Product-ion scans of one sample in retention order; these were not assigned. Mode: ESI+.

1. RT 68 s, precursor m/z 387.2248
```
(84.0408,2)
(84.0794,4)
(86.0955,3)
(101.0701,2)
(110.0699,2)
(110.0954,1)
(112.0746,7)
(116.0717,3)
(120.0787,1)
(128.1041,2)
(129.1009,3)
(141.0999,2)
(145.0965,2)
(169.1340,4)
(173.0934,9)
(173.1291,13)
(174.1313,2)
(187.0646,2)
(187.1080,100)
(188.1100,5)
(197.1278,2)
(201.1245,6)
(205.1227,2)
(215.1383,11)
(216.1429,2)
(219.1338,2)
(227.1398,1)
(230.1428,1)
(241.1194,1)
(244.1244,1)
(269.1197,2)
(272.1637,2)
(286.1778,5)
(385.2107,6)
(385.2434,5)
(387.2289,5)
```

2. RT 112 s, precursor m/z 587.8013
```
(84.0796,21)
(86.0968,9)
(102.0547,3)
(116.0693,8)
(129.1012,18)
(130.1020,4)
(133.0637,4)
(148.0598,4)
(195.1136,4)
(197.1294,3)
(198.1251,4)
(213.1262,3)
(217.1193,80)
(218.1184,7)
(226.1190,3)
(227.1142,3)
(229.1574,13)
(230.1195,3)
(244.0935,4)
(244.1292,18)
(263.1397,3)
(327.1682,3)
(344.1558,3)
(359.1230,3)
(471.7269,5)
(472.2299,3)
(479.7458,3)
(514.2777,3)
(528.2710,5)
(528.7756,3)
(579.2922,7)
(584.3456,4)
(585.2719,7)
(585.3054,6)
(586.2385,4)
(587.8017,100)
```

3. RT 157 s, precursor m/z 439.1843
```
(86.0751,41)
(87.0782,2)
(98.0359,6)
(110.0452,1)
(116.0418,22)
(117.0445,2)
(120.0501,2)
(126.0237,3)
(127.0546,1)
(169.0907,1)
(183.1047,60)
(184.1063,6)
(185.1192,5)
(209.0774,1)
(211.0929,100)
(212.0954,11)
(213.0762,1)
(213.1074,9)
(229.0989,48)
(230.1018,5)
(244.0642,1)
(255.1100,1)
(296.1617,5)
(324.1483,58)
(325.1523,11)
(326.1271,38)
(327.1297,6)
(342.1555,3)
(439.1836,85)
```

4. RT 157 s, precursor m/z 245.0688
```
(86.0728,1)
(91.0290,2)
(98.0355,10)
(99.0393,1)
(103.0194,1)
(105.0449,1)
(113.0370,1)
(120.0514,50)
(121.0553,7)
(122.0286,1)
(126.0493,1)
(131.0160,2)
(132.0301,1)
(132.0765,1)
(137.0358,1)
(153.0289,5)
(154.0353,34)
(155.0417,2)
(172.0693,5)
(175.0584,1)
(197.0808,1)
(201.0504,1)
(217.0816,7)
(218.0861,1)
(222.2700,1)
(229.0312,1)
(230.0558,1)
(245.0683,100)
```

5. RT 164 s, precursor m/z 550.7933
```
(86.0963,2)
(116.0706,3)
(120.0810,3)
(127.0866,3)
(133.0603,4)
(136.0761,25)
(137.0791,2)
(155.0812,16)
(183.1499,9)
(185.0908,2)
(211.1449,2)
(213.0872,10)
(215.1405,1)
(217.1347,13)
(218.1377,2)
(229.1541,2)
(230.1143,100)
(231.1146,10)
(233.1301,1)
(235.1449,15)
(236.1459,2)
(240.1695,3)
(245.1286,7)
(246.1317,1)
(252.1341,5)
(261.1239,2)
(263.1396,9)
(264.1444,2)
(337.2251,13)
(338.2267,3)
(360.1902,3)
(365.2198,17)
(366.2238,3)
(399.2039,3)
(464.2844,1)
(507.2556,1)
```

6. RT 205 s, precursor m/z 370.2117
```
(86.0989,9)
(120.9734,6)
(132.1034,7)
(133.0531,6)
(137.0975,7)
(155.0179,7)
(158.0093,6)
(158.0345,6)
(162.0595,8)
(178.0599,41)
(179.0638,10)
(181.0806,9)
(183.1501,13)
(186.0998,8)
(200.1398,6)
(203.0237,8)
(203.0468,6)
(204.1034,6)
(206.0610,78)
(207.0552,12)
(212.1482,13)
(219.0785,6)
(227.1498,7)
(229.1564,37)
(230.1571,6)
(243.1135,7)
(243.1420,9)
(253.1583,7)
(255.1169,8)
(256.1170,9)
(260.1552,9)
(273.1366,100)
(273.7331,8)
(274.1405,12)
(301.1339,49)
(346.9002,7)
```

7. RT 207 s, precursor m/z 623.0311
```
(182.9701,14)
(185.9497,25)
(204.9730,12)
(210.9193,14)
(212.9166,26)
(227.9260,16)
(228.9093,15)
(229.9182,16)
(243.9416,38)
(245.9373,77)
(246.9217,54)
(247.9325,46)
(248.9126,14)
(265.9480,20)
(267.9436,35)
(269.9355,27)
(274.9304,21)
(285.9518,14)
(287.9459,41)
(288.9292,22)
(289.9411,39)
(290.9283,12)
(311.9431,12)
(329.9574,13)
(331.9543,38)
(351.9621,14)
(373.9713,13)
(393.9719,52)
(413.9790,35)
(415.9724,22)
(455.9890,25)
(475.9945,47)
(477.9923,35)
(540.0054,62)
(558.0164,30)
(623.0309,100)
```

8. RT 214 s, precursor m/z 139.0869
```
(98.9754,13)
(120.0442,10)
(121.0727,16)
(139.0849,100)
```

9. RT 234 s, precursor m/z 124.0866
```
(84.9611,14)
(100.9510,4)
(105.0718,6)
(106.0671,6)
(124.0853,100)
```

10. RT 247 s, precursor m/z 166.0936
```
(83.0592,14)
(84.9591,37)
(95.0465,8)
(98.0562,11)
(102.9710,14)
(103.0528,21)
(118.9357,9)
(120.0803,86)
(121.0832,11)
(123.0943,12)
(124.0881,100)
(125.0881,11)
(125.9875,28)
(132.0518,11)
(137.9480,5)
(143.9641,13)
(143.9924,5)
(151.0998,15)
(161.0721,18)
(162.0091,9)
(166.0961,67)
```

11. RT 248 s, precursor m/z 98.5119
```
(83.0463,9)
(87.0053,9)
(96.0088,100)
(97.0091,6)
```

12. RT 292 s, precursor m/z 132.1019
```
(86.0972,100)
(132.1015,57)
```

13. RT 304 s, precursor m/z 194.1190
```
(82.0254,7)
(96.0122,9)
(115.9832,9)
(133.9698,11)
(134.0131,19)
(135.0376,16)
(135.0594,8)
(138.0522,14)
(151.9738,9)
(153.9811,7)
(161.0652,7)
(169.9842,6)
(171.9914,11)
(177.0104,9)
(177.0779,8)
(177.1037,8)
(177.9597,10)
(183.9683,10)
(194.1182,100)
```

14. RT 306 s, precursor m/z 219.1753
```
(74.9231,4)
(122.0707,9)
(136.0748,6)
(145.1012,6)
(159.1166,5)
(160.0320,11)
(175.1190,8)
(176.1003,8)
(200.1259,4)
(202.1253,10)
(203.1458,12)
(219.1771,100)
```

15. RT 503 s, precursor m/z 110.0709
```
(84.0233,13)
(94.0470,5)
(97.0057,14)
(110.0730,100)
```

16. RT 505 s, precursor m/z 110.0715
```
(83.0604,7)
(110.0701,100)
```

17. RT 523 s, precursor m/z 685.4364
```
(80.9440,2)
(82.9426,2)
(97.1009,3)
(121.0059,3)
(157.1213,2)
(190.8894,2)
(230.1114,2)
(231.1100,3)
(248.8579,2)
(254.8247,2)
(284.8229,2)
(302.2053,2)
(305.0114,3)
(305.2073,2)
(313.2281,2)
(339.1462,3)
(341.0853,2)
(342.1494,2)
(365.1020,2)
(371.2375,2)
(414.1409,2)
(440.2053,3)
(441.2111,2)
(447.8008,2)
(473.6601,3)
(477.0342,2)
(496.2496,2)
(497.2575,3)
(545.3595,2)
(609.4107,4)
(623.6174,2)
(664.6574,2)
(675.4140,2)
(682.1644,2)
(682.3318,2)
(685.4401,100)
```

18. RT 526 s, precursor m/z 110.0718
```
(79.0003,8)
(92.0481,10)
(93.0422,7)
(97.0086,30)
(98.0057,9)
(110.0698,100)
```

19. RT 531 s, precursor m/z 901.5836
```
(80.9419,1)
(81.0705,1)
(85.0192,1)
(87.0483,1)
(116.0378,1)
(145.0244,1)
(145.0490,1)
(146.0621,1)
(172.9529,1)
(196.8683,1)
(207.2099,1)
(243.2361,1)
(293.2011,1)
(344.8047,1)
(369.2592,1)
(369.2841,1)
(370.2394,1)
(370.2707,2)
(387.2225,1)
(387.2737,5)
(388.2809,4)
(397.7751,1)
(490.0229,1)
(538.4886,1)
(571.3201,1)
(572.3109,1)
(573.3059,1)
(595.9254,1)
(700.4932,1)
(739.5175,2)
(781.5920,1)
(796.8086,1)
(873.0073,1)
(896.2522,1)
(899.6169,1)
(901.5859,100)
```

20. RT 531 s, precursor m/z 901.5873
```
(127.0424,1)
(145.0522,1)
(146.0593,1)
(226.2089,1)
(369.2594,1)
(370.2725,1)
(387.2749,4)
(388.2745,4)
(571.3065,1)
(739.5259,1)
(740.5545,1)
(901.5862,100)
```

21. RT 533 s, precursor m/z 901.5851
```
(87.0450,1)
(97.0048,1)
(98.0999,1)
(109.0333,1)
(145.0458,1)
(226.2227,1)
(314.2758,1)
(369.2663,1)
(387.2730,6)
(388.2791,3)
(389.2736,1)
(453.1212,1)
(497.3152,1)
(577.8126,1)
(739.5508,1)
(740.5272,1)
(873.6002,1)
(897.6530,1)
(901.5852,100)
```

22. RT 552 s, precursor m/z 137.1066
```
(95.0602,15)
(98.0742,5)
(119.0580,14)
(123.0793,7)
(135.1006,4)
(137.1070,100)
```

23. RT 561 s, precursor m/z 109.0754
```
(97.0074,6)
(109.0768,100)
```

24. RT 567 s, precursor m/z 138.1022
```
(80.9469,12)
(95.0592,18)
(97.0675,11)
(105.0545,8)
(111.0910,16)
(120.0808,8)
(122.0841,11)
(138.1004,100)
```

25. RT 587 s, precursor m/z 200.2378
```
(80.9514,9)
(82.9433,7)
(85.1006,7)
(119.0583,5)
(148.1151,12)
(159.0911,6)
(162.1013,8)
(197.9892,8)
(200.2391,100)
```

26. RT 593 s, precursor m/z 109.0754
```
(84.0446,5)
(88.0048,5)
(109.0753,100)
```

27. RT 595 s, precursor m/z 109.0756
```
(83.0588,4)
(109.0753,100)
```

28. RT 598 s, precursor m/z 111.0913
```
(94.0544,7)
(111.0913,100)
```

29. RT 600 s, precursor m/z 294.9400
```
(90.9480,12)
(90.9767,100)
(108.9848,7)
(111.0543,7)
(119.0274,10)
(139.1209,16)
(156.0606,8)
(158.0554,11)
(158.9651,45)
(169.1035,11)
(176.9784,8)
(184.0744,15)
(184.8917,12)
(209.1343,14)
(212.1189,5)
(213.0822,9)
(213.1333,14)
(223.1229,10)
(226.0554,6)
(226.9477,39)
(235.1305,20)
(254.1442,7)
(263.1462,8)
(293.0623,10)
```

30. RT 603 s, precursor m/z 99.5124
```
(74.9373,2)
(75.9235,3)
(78.9979,7)
(83.9950,4)
(87.0042,17)
(87.0431,3)
(88.0048,47)
(89.0023,7)
(90.9467,3)
(92.9458,2)
(96.0085,9)
(97.0089,100)
(98.0036,9)
```

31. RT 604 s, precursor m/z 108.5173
```
(74.9954,2)
(77.9962,3)
(79.9868,1)
(82.9932,2)
(84.0036,1)
(86.0054,8)
(87.0041,100)
(88.0043,4)
(95.0114,10)
(96.0090,89)
(97.0075,8)
(98.0147,8)
(98.9526,2)
(99.0165,2)
(99.8565,1)
(99.9473,4)
(103.9527,1)
(105.0156,10)
(106.0154,2)
(106.9671,2)
(107.0130,2)
```

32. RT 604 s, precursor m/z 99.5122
```
(77.9992,3)
(78.9981,5)
(81.9384,3)
(87.0040,33)
(88.0042,26)
(88.0224,3)
(88.9999,15)
(90.9506,6)
(93.9550,2)
(96.0088,18)
(97.0099,100)
(98.0066,15)
```

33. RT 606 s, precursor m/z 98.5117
```
(77.9977,10)
(86.0060,1)
(87.0036,95)
(88.0062,1)
(90.0055,1)
(90.9485,3)
(95.0114,2)
(96.0090,100)
(97.0102,9)
```

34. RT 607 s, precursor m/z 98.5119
```
(77.9974,5)
(86.0054,3)
(87.0039,100)
(88.0050,2)
(89.9640,1)
(90.9471,3)
(95.0093,3)
(96.0093,88)
(97.0097,5)
```

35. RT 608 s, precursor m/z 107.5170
```
(77.0029,11)
(79.0136,9)
(79.0444,6)
(81.0610,8)
(86.0060,97)
(87.0041,42)
(89.9629,6)
(90.9042,6)
(90.9465,5)
(95.0109,100)
(96.0085,28)
(96.9458,6)
(97.0092,7)
(97.9335,7)
(98.0110,8)
(104.0159,19)
```

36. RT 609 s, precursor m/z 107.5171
```
(77.0002,9)
(77.9948,11)
(85.9390,3)
(86.0065,100)
(87.0046,22)
(88.0057,12)
(88.9288,6)
(95.0123,56)
(96.0099,25)
(97.0106,5)
```

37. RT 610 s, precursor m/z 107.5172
```
(77.9953,13)
(81.9990,8)
(85.0016,10)
(86.0064,100)
(86.0805,4)
(87.0044,11)
(88.9302,6)
(88.9668,6)
(95.0114,47)
(96.0103,35)
(97.0024,6)
(97.0278,10)
(98.0130,9)
```

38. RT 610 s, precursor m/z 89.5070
```
(77.9984,5)
(86.0057,3)
(87.0039,100)
(88.0060,2)
```

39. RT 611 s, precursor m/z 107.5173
```
(86.0067,81)
(87.0025,64)
(90.9472,18)
(93.0174,6)
(95.0119,100)
(96.0098,34)
(99.0152,8)
```

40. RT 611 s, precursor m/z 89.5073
```
(77.9981,2)
(86.0077,5)
(87.0042,100)
(88.0029,2)
```

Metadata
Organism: Escherichia coli
Instrument: maXis 4G
Preparation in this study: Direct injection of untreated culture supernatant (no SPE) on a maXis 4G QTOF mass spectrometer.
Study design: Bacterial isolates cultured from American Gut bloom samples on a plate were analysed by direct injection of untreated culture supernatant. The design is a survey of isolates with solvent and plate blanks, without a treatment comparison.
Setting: American Gut bloom isolates
Material: culture supernatant
Extract: untreated, no SPE
Method: direct injection, maXis 4G
Title: AMG Bloom Attack untreated supernatant
